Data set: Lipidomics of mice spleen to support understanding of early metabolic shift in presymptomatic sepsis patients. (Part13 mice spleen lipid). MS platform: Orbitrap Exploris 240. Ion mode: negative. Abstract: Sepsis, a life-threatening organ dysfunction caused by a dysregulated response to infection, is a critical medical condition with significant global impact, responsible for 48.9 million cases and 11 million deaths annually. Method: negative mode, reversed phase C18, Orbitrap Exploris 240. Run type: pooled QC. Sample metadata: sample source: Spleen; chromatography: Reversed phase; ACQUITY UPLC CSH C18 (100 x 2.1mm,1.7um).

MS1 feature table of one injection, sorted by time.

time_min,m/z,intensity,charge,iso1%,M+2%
0.53,303.939,1.4e5,-,-,-
0.53,263.889,9.4e4,-,-,-
0.54,255.822,6.6e5,-,-,-
0.54,257.819,6.5e5,-,-,-
0.54,209.834,4.7e5,-,-,-
0.54,259.816,2.3e5,-,-,-
0.54,339.916,1.7e5,-,-,-
0.54,219.892,1.7e5,-,-,-
0.54,221.889,1.5e5,-,-,-
0.54,492.109,1.3e5,1,23,97
0.54,223.840,1.2e5,-,-,-
0.54,299.866,1.1e5,-,-,-
0.54,273.827,1.0e5,-,-,-
0.54,208.936,8.8e4,-,-,-
0.55,242.898,6.5e5,-,-,-
0.55,230.843,5.5e5,-,-,-
0.55,244.895,5.0e5,-,-,-
0.55,278.828,2.9e5,-,-,-
0.55,280.825,1.8e5,-,-,-
0.55,242.852,1.5e5,-,-,-
0.56,267.073,3.1e5,-,-,-
0.56,252.927,1.2e5,-,-,-
0.57,280.952,2.6e5,-,-,-
0.57,243.062,1.8e5,-,-,-
0.57,224.856,1.1e5,-,-,-
0.57,248.960,1.1e5,-,-,-
0.57,294.953,9.6e4,-,-,-
0.59,241.083,9.9e4,-,-,-
0.59,326.904,9.8e4,-,-,-
0.60,435.957,2.3e5,-,-,-
0.60,226.966,1.5e5,1,21,-
0.61,394.891,1.2e5,-,-,-
0.61,378.917,1.0e5,-,-,-
0.62,221.025,4.3e5,-,-,-
0.62,204.974,1.6e5,-,-,-
0.63,282.989,2.6e5,-,-,-
0.63,251.966,1.7e5,-,-,-
0.63,252.997,1.4e5,-,-,-
0.63,253.965,1.1e5,-,-,-
0.64,228.960,4.7e5,-,-,-
0.64,230.958,3.1e5,1,15,21
0.64,325.017,2.6e5,-,-,-
0.64,260.932,2.1e5,-,-,-
0.64,355.009,1.7e5,-,-,-
0.64,293.882,1.0e5,-,-,-
0.64,369.898,1.0e5,-,-,-
0.64,322.941,9.5e4,-,-,-
0.64,296.987,9.0e4,-,-,-
0.65,339.955,6.3e5,1,20,10
0.65,282.010,6.0e5,-,-,-
0.65,384.000,5.7e5,1,24,15
0.65,535.996,4.9e5,-,-,-
0.65,385.961,4.4e5,1,19,-
0.65,225.008,3.7e5,-,-,-
0.65,224.027,3.7e5,-,-,-
0.65,342.992,3.6e5,1,36,-
0.65,219.060,3.3e5,-,-,-
0.65,536.997,2.9e5,1,53,-
0.65,225.025,2.6e5,-,-,-
0.65,242.176,2.2e5,-,-,-
0.65,241.039,2.0e5,-,-,-
0.65,291.886,1.5e5,-,-,-
0.65,479.030,1.3e5,-,-,-
0.65,255.945,1.3e5,-,-,-
0.65,431.045,1.2e5,-,-,-
0.65,349.916,1.2e5,-,-,-
0.65,297.022,1.2e5,-,-,-
0.65,300.999,1.1e5,-,-,-
0.65,293.900,1.1e5,-,-,-
0.65,507.043,1.0e5,-,-,-
0.65,357.966,1.0e5,-,-,-
0.65,524.850,1.0e5,-,-,-
0.65,387.001,1.0e5,-,-,-
0.65,354.923,9.8e4,-,-,-
0.65,398.939,9.0e4,-,-,-
0.66,365.903,6.1e5,1,21,63
0.66,301.931,5.6e5,1,14,-
0.66,459.998,5.3e5,1,42,23
0.66,283.006,4.9e5,-,-,-
0.66,253.015,1.8e5,-,-,-
0.66,254.937,1.7e5,-,-,-
0.66,355.047,1.7e5,-,-,-
0.66,262.930,1.6e5,-,-,-
0.66,456.862,1.3e5,-,-,-
0.66,313.884,1.1e5,-,-,-
0.66,352.933,1.1e5,-,-,-
0.66,521.981,1.0e5,-,-,-
0.66,247.963,1.0e5,-,-,-
0.66,277.917,9.5e4,-,-,-
0.66,297.939,9.3e4,-,-,-
0.66,373.935,9.2e4,-,-,-
0.66,275.919,9.1e4,-,-,-
0.67,289.906,6.2e5,1,16,77
0.67,291.070,1.5e5,-,-,-
0.67,319.080,1.5e5,-,-,-
0.67,327.015,1.4e5,-,-,-
0.67,205.044,1.3e5,-,-,-
0.67,461.019,1.1e5,-,-,-
0.67,586.820,1.1e5,-,-,-
0.67,265.974,1.0e5,-,-,-
